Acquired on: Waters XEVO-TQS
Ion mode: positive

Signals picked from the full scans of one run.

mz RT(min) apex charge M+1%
162.888 14.99 1.6e7 - -
496.236 14.99 1.5e7 - -
163.208 14.99 1.5e7 - -
445.144 14.99 1.4e7 - -
163.272 14.99 1.3e7 - -
427.280 14.99 1.3e7 - -
284.941 14.99 1.3e7 - -
284.813 14.99 1.3e7 - -
427.088 14.99 1.2e7 - -
162.632 14.99 1.1e7 - -
122.927 14.99 1.1e7 - -
137.400 15.00 1.7e7 - -
145.085 15.00 1.3e7 - -
399.428 15.00 1.2e7 - -
204.577 15.00 1.2e7 - -
194.971 15.00 1.2e7 - -
145.021 15.00 1.1e7 - -
89.304 15.02 1.4e7 - -
528.377 15.02 1.4e7 - -
88.664 15.02 1.3e7 - -
631.327 15.02 1.2e7 - -
269.317 15.02 1.1e7 - -
673.837 15.04 1.3e7 - -
704.312 15.04 1.2e7 - -
427.344 15.04 1.1e7 - -
284.557 15.05 1.9e7 - -
163.144 15.05 1.5e7 - -
496.429 15.05 1.4e7 - -
176.913 15.05 1.3e7 - -
268.869 15.05 1.3e7 - -
214.759 15.05 1.3e7 - -
498.349 15.05 1.2e7 - -
631.391 15.07 1.3e7 - -
163.336 15.07 1.1e7 - -
576.267 15.09 2.0e7 - -
296.083 15.09 2.0e7 - -
144.893 15.09 1.2e7 - -
269.381 15.09 1.2e7 - -
576.523 15.10 2.1e7 - -
576.587 15.10 1.9e7 - -
496.301 15.10 1.3e7 - -
182.356 15.10 1.3e7 - -
276.937 15.10 1.3e7 - -
56.769 15.10 1.2e7 - -
676.206 15.10 1.1e7 - -
496.173 15.12 1.4e7 - -
498.605 15.12 1.3e7 - -
399.300 15.12 1.3e7 - -
498.285 15.12 1.3e7 - -
195.099 15.12 1.2e7 - -
324.193 15.12 1.2e7 - -
576.459 15.14 2.0e7 - -
576.011 15.16 1.8e7 - -
132.597 15.16 1.6e7 - -
267.524 15.16 1.5e7 - -
118.956 15.16 1.5e7 - -
56.961 15.16 1.4e7 - -
119.020 15.16 1.4e7 - -
119.084 15.16 1.3e7 - -
576.331 15.17 2.2e7 - -
576.395 15.17 2.1e7 - -
392.961 15.17 1.7e7 - -
268.676 15.17 1.7e7 - -
269.125 15.17 1.6e7 - -
80.786 15.17 1.3e7 - -
215.143 15.17 1.3e7 - -
195.164 15.17 1.2e7 - -
576.843 15.17 1.2e7 - -
276.873 15.17 1.1e7 - -
542.014 15.19 1.4e7 - -
324.257 15.19 1.3e7 - -
144.957 15.19 1.2e7 - -
437.268 15.19 1.2e7 - -
415.243 15.19 1.2e7 - -
176.785 15.21 1.3e7 - -
498.157 15.21 1.2e7 - -
146.942 15.21 1.2e7 - -
750.663 15.21 1.1e7 - -
747.846 15.21 1.1e7 - -
296.659 15.22 1.6e7 - -
575.883 15.22 1.4e7 - -
82.964 15.22 1.3e7 - -
528.121 15.22 1.3e7 - -
202.976 15.22 1.3e7 - -
324.385 15.22 1.3e7 - -
145.149 15.22 1.2e7 - -
215.271 15.22 1.2e7 - -
392.769 15.22 1.1e7 - -
576.203 15.24 2.0e7 - -
576.139 15.24 1.9e7 - -
203.104 15.24 1.6e7 - -
144.701 15.24 1.3e7 - -
704.247 15.24 1.3e7 - -
203.232 15.24 1.2e7 - -
145.021 15.24 1.2e7 - -
576.075 15.26 1.9e7 - -
576.651 15.26 1.7e7 - -
576.715 15.26 1.5e7 - -
269.253 15.26 1.4e7 - -
120.813 15.26 1.3e7 - -
82.900 15.26 1.2e7 - -
56.833 15.26 1.1e7 - -
119.276 15.26 1.1e7 - -
133.237 15.27 2.2e7 - -
269.189 15.27 1.5e7 - -
268.997 15.27 1.5e7 - -
445.208 15.27 1.4e7 - -
94.748 15.27 1.3e7 - -
285.069 15.27 1.3e7 - -
365.813 15.27 1.3e7 - -
496.044 15.27 1.2e7 - -
119.212 15.27 1.2e7 - -
575.947 15.29 1.6e7 - -
149.440 15.29 1.6e7 - -
163.144 15.29 1.5e7 - -
576.907 15.29 1.2e7 - -
95.324 15.29 1.1e7 - -
542.462 15.31 1.6e7 - -
215.079 15.31 1.5e7 - -
83.092 15.31 1.4e7 - -
576.779 15.31 1.4e7 - -
631.263 15.31 1.3e7 - -
393.537 15.32 1.7e7 - -
150.977 15.32 1.1e7 - -
89.240 15.34 1.6e7 - -
88.664 15.34 1.3e7 - -
80.850 15.34 1.2e7 - -
371.319 15.34 1.0e7 - -
415.179 15.36 1.3e7 - -
82.772 15.36 1.2e7 - -
631.391 15.36 1.2e7 - -
704.375 15.37 1.3e7 - -
277.449 15.37 1.2e7 - -
177.297 15.37 1.2e7 - -
284.941 15.37 1.2e7 - -
285.005 15.39 1.3e7 - -
284.749 15.39 1.3e7 - -
283.788 15.39 1.3e7 - -
276.873 15.39 1.3e7 - -
56.769 15.39 1.3e7 - -
445.464 15.39 1.2e7 - -
427.408 15.39 1.2e7 - -
162.888 15.41 1.4e7 - -
704.439 15.41 1.4e7 - -
176.849 15.41 1.3e7 - -
151.105 15.41 1.1e7 - -
445.272 15.42 1.4e7 - -
704.312 15.42 1.3e7 - -
277.385 15.42 1.3e7 - -
120.749 15.42 1.3e7 - -
327.202 15.44 1.4e7 - -
119.148 15.44 1.3e7 - -
80.786 15.44 1.3e7 - -
676.206 15.44 1.3e7 - -
528.121 15.44 1.2e7 - -
109.158 15.44 1.1e7 - -
285.325 15.46 1.4e7 - -
327.266 15.46 1.4e7 - -
144.893 15.46 1.3e7 - -
278.602 15.46 1.3e7 - -
399.236 15.46 1.2e7 - -
144.765 15.46 1.1e7 - -
327.330 15.46 1.1e7 - -
204.641 15.47 2.2e7 - -
203.040 15.47 1.7e7 - -
203.168 15.47 1.4e7 - -
498.477 15.47 1.2e7 - -
498.285 15.47 1.1e7 - -
368.118 15.47 1.1e7 - -
327.458 15.47 1.1e7 - -
528.185 15.49 1.4e7 - -
327.138 15.49 1.3e7 - -
327.074 15.49 1.2e7 - -
82.900 15.49 1.2e7 - -
326.946 15.49 1.1e7 - -
542.078 15.51 1.6e7 - -
268.741 15.51 1.4e7 - -
496.365 15.51 1.1e7 - -
163.016 15.52 1.8e7 - -
162.824 15.52 1.5e7 - -
394.626 15.52 1.4e7 - -
109.030 15.52 1.4e7 - -
269.061 15.52 1.3e7 - -
162.760 15.52 1.3e7 - -
225.197 15.54 2.0e7 - -
225.325 15.54 1.9e7 - -
441.558 15.54 1.6e7 - -
162.952 15.54 1.4e7 - -
215.015 15.54 1.3e7 - -
445.528 15.54 1.3e7 - -
214.759 15.54 1.2e7 - -
147.006 15.54 1.1e7 - -
145.085 15.56 1.6e7 - -
81.171 15.56 1.4e7 - -
225.453 15.56 1.3e7 - -
366.261 15.56 1.1e7 - -
395.650 15.57 1.3e7 - -
268.805 15.57 1.3e7 - -
224.877 15.59 2.2e7 - -
224.941 15.59 2.1e7 - -
225.069 15.59 2.1e7 - -
395.586 15.59 2.1e7 - -
225.005 15.59 2.1e7 - -
394.690 15.59 2.0e7 - -
224.749 15.59 1.8e7 - -
80.978 15.59 1.6e7 - -
56.833 15.59 1.4e7 - -
631.135 15.59 1.4e7 - -
489.066 15.59 1.3e7 - -
489.194 15.59 1.2e7 - -
704.504 15.59 1.2e7 - -
144.701 15.59 1.1e7 - -
747.846 15.59 1.1e7 - -
56.961 15.59 1.1e7 - -
498.413 15.59 1.1e7 - -
224.620 15.59 1.1e7 - -
704.183 15.59 1.1e7 - -
225.133 15.61 2.0e7 - -
225.261 15.61 1.9e7 - -
225.389 15.61 1.9e7 - -
224.813 15.61 1.8e7 - -
224.684 15.61 1.4e7 - -
366.005 15.61 1.4e7 - -
488.938 15.61 1.3e7 - -
541.950 15.61 1.3e7 - -
676.142 15.61 1.3e7 - -
368.246 15.61 1.3e7 - -
489.130 15.61 1.3e7 - -
704.439 15.61 1.2e7 - -
542.655 15.61 1.2e7 - -
368.118 15.61 1.2e7 - -
214.951 15.61 1.1e7 - -
368.310 15.62 1.5e7 - -
489.002 15.62 1.4e7 - -
368.374 15.62 1.3e7 - -
284.813 15.62 1.3e7 - -
399.172 15.62 1.3e7 - -
368.438 15.62 1.2e7 - -
368.182 15.62 1.2e7 - -
542.206 15.64 1.7e7 - -
80.914 15.64 1.5e7 - -
81.107 15.64 1.5e7 - -
368.054 15.64 1.4e7 - -
276.937 15.64 1.4e7 - -
80.658 15.64 1.3e7 - -
284.685 15.64 1.2e7 - -
445.016 15.64 1.2e7 - -
96.797 15.64 1.2e7 - -
94.684 15.64 1.1e7 - -
119.020 15.64 1.1e7 - -
631.583 15.64 1.1e7 - -
489.322 15.66 1.3e7 - -
631.263 15.67 1.2e7 - -
80.850 15.67 1.2e7 - -
284.877 15.67 1.2e7 - -
324.385 15.67 1.1e7 - -
81.235 15.69 1.4e7 - -
81.042 15.69 1.3e7 - -
182.420 15.69 1.3e7 - -
177.361 15.69 1.2e7 - -
704.375 15.71 1.4e7 - -
269.317 15.71 1.3e7 - -
268.933 15.71 1.3e7 - -
704.568 15.71 1.2e7 - -
399.300 15.71 1.2e7 - -
704.632 15.71 1.0e7 - -
176.785 15.72 1.4e7 - -
89.240 15.72 1.3e7 - -
205.474 15.72 1.3e7 - -
80.786 15.72 1.2e7 - -
467.297 15.72 1.2e7 - -
269.253 15.72 1.2e7 - -
162.696 15.72 1.2e7 - -
215.335 15.72 1.1e7 - -
215.143 15.74 1.5e7 - -
70.603 15.74 1.3e7 - -
69.258 15.74 1.3e7 - -
85.333 15.74 1.2e7 - -
276.745 15.74 1.2e7 - -
179.090 15.74 1.1e7 - -
467.361 15.74 1.1e7 - -
202.976 15.76 1.3e7 - -
97.246 15.76 1.2e7 - -
214.823 15.76 1.2e7 - -
94.812 15.76 1.1e7 - -
122.991 15.76 1.1e7 - -
542.014 15.77 1.2e7 - -
445.464 15.77 1.2e7 - -
527.993 15.77 1.0e7 - -
750.471 15.79 1.4e7 - -
215.207 15.79 1.3e7 - -
176.913 15.81 1.3e7 - -
371.063 15.81 1.2e7 - -
149.440 15.81 1.1e7 - -
214.951 15.82 1.2e7 - -
704.504 15.82 1.2e7 - -
324.065 15.82 1.1e7 - -
284.685 15.84 1.4e7 - -
284.749 15.84 1.3e7 - -
203.296 15.84 1.3e7 - -
285.005 15.84 1.2e7 - -
269.061 15.84 1.2e7 - -
496.429 15.86 1.4e7 - -
88.728 15.86 1.3e7 - -
146.878 15.86 1.3e7 - -
498.221 15.86 1.2e7 - -
158.661 15.86 1.1e7 - -
146.750 15.86 1.1e7 - -
214.759 15.86 1.1e7 - -
528.569 15.86 1.1e7 - -
157.509 15.87 1.6e7 - -
496.365 15.87 1.3e7 - -
324.129 15.87 1.3e7 - -
144.701 15.87 1.2e7 - -
445.528 15.87 1.2e7 - -
89.304 15.87 1.1e7 - -
55.104 15.89 1.3e7 - -
54.976 15.91 1.3e7 - -
278.602 15.91 1.2e7 - -
392.769 15.92 2.2e7 - -
57.025 15.92 1.6e7 - -
394.242 15.92 1.4e7 - -
111.335 15.92 1.3e7 - -
394.626 15.92 1.3e7 - -
55.168 15.92 1.2e7 - -
144.765 15.92 1.2e7 - -
54.912 15.92 1.2e7 - -
101.024 15.94 2.0e7 - -
111.143 15.94 1.7e7 - -
176.977 15.94 1.4e7 - -
393.985 15.94 1.4e7 - -
269.125 15.94 1.3e7 - -
394.370 15.94 1.2e7 - -
101.088 15.96 2.2e7 - -
101.216 15.96 2.0e7 - -
100.960 15.96 1.9e7 - -
100.832 15.96 1.9e7 - -
111.079 15.96 1.8e7 - -
101.280 15.96 1.8e7 - -
393.729 15.96 1.7e7 - -
100.704 15.96 1.7e7 - -
83.092 15.96 1.6e7 - -
676.142 15.96 1.4e7 - -
55.040 15.96 1.4e7 - -
440.790 15.96 1.3e7 - -
120.877 15.96 1.3e7 - -
110.695 15.96 1.3e7 - -
324.193 15.96 1.3e7 - -
81.107 15.96 1.3e7 - -
96.797 15.96 1.2e7 - -
162.696 15.96 1.1e7 - -
56.705 15.96 1.0e7 - -
100.896 15.97 2.0e7 - -
111.207 15.97 2.0e7 - -
110.951 15.97 1.8e7 - -
100.768 15.97 1.7e7 - -
111.015 15.97 1.7e7 - -
110.887 15.97 1.7e7 - -
111.271 15.97 1.7e7 - -
110.823 15.97 1.6e7 - -
393.793 15.97 1.6e7 - -
82.964 15.97 1.6e7 - -
394.049 15.97 1.6e7 - -
101.344 15.97 1.5e7 - -
82.772 15.97 1.4e7 - -
394.114 15.97 1.4e7 - -
445.144 15.97 1.3e7 - -
94.876 15.97 1.3e7 - -
394.306 15.97 1.3e7 - -
123.119 15.97 1.3e7 - -
56.897 15.97 1.3e7 - -
324.385 15.97 1.2e7 - -
146.942 15.97 1.2e7 - -
324.449 15.97 1.1e7 - -
83.028 15.99 1.7e7 - -
110.759 15.99 1.5e7 - -
528.313 15.99 1.3e7 - -
177.169 15.99 1.3e7 - -
94.812 16.01 1.3e7 - -
276.873 16.01 1.3e7 - -
68.618 16.01 1.3e7 - -
750.663 16.01 1.2e7 - -
498.157 16.01 1.2e7 - -
82.644 16.02 1.3e7 - -
631.263 16.02 1.2e7 - -
496.493 16.02 1.2e7 - -
277.385 16.02 1.2e7 - -
70.603 16.02 1.2e7 - -
82.900 16.04 1.9e7 - -
83.156 16.04 1.6e7 - -
542.590 16.04 1.6e7 - -
82.836 16.04 1.5e7 - -
82.708 16.04 1.5e7 - -
750.599 16.04 1.3e7 - -
80.978 16.04 1.2e7 - -
284.877 16.04 1.0e7 - -
393.857 16.06 1.5e7 - -
83.220 16.06 1.5e7 - -
393.921 16.06 1.4e7 - -
750.535 16.06 1.3e7 - -
